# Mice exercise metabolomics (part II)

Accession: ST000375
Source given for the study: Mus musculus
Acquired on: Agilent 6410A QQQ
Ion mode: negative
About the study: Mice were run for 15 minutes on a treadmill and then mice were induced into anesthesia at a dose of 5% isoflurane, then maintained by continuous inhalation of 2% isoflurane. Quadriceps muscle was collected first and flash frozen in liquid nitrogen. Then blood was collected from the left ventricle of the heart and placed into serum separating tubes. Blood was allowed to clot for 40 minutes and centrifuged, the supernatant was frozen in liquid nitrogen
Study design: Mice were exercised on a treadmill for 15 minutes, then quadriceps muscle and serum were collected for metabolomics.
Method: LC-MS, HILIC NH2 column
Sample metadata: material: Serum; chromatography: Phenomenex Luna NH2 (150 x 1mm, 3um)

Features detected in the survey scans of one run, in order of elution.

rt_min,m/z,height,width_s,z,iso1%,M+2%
23.77,268.907,7.3e2,11,-,-,-
23.77,221.845,7.0e2,35,-,-,-
23.79,156.950,1.2e3,85,-,-,-
23.81,196.910,1.4e3,9,-,-,-
23.81,370.872,1.0e3,100,-,-,-
23.81,329.927,8.2e2,11,-,-,-
23.82,257.826,1.1e3,6,-,-,-
23.82,285.106,1.1e3,9,-,-,-
23.82,350.867,7.2e2,19,-,-,-
23.84,297.828,1.6e3,9,-,-,-
23.84,259.926,1.6e3,8,-,-,-
23.84,475.845,9.6e2,42,-,-,-
23.84,441.875,8.8e2,74,-,-,-
23.84,290.905,8.5e2,18,-,-,-
23.84,186.978,7.6e2,30,-,-,-
23.84,294.896,6.9e2,9,-,-,-
23.86,272.887,2.1e3,40,-,-,-
23.86,260.923,1.6e3,47,-,-,-
23.86,160.847,1.4e3,15,-,-,-
23.86,380.911,1.1e3,9,-,-,-
23.87,157.130,1.3e3,7,-,-,-
23.87,162.844,1.1e3,7,-,-,-
23.87,370.876,9.4e2,7,-,-,-
23.87,578.818,8.7e2,64,-,-,-
23.87,412.827,7.5e2,35,-,-,-
23.89,332.919,1.9e3,76,-,-,-
23.89,313.911,1.5e3,107,-,-,-
23.89,177.045,6.6e2,29,-,-,-
23.91,157.125,1.0e3,7,-,-,-
23.92,198.956,1.4e3,4,-,-,-
23.92,212.937,7.8e2,8,-,-,-
23.94,290.913,1.1e3,11,-,-,-
23.94,230.919,9.0e2,30,-,-,-
23.94,503.275,8.7e2,10,-,-,-
23.94,143.109,7.6e2,9,-,-,-
23.94,268.902,7.4e2,5,-,-,-
23.96,249.039,1.1e3,6,-,-,-
23.96,199.808,1.0e3,43,-,-,-
23.96,476.847,7.6e2,15,-,-,-
23.96,390.882,6.8e2,43,-,-,-
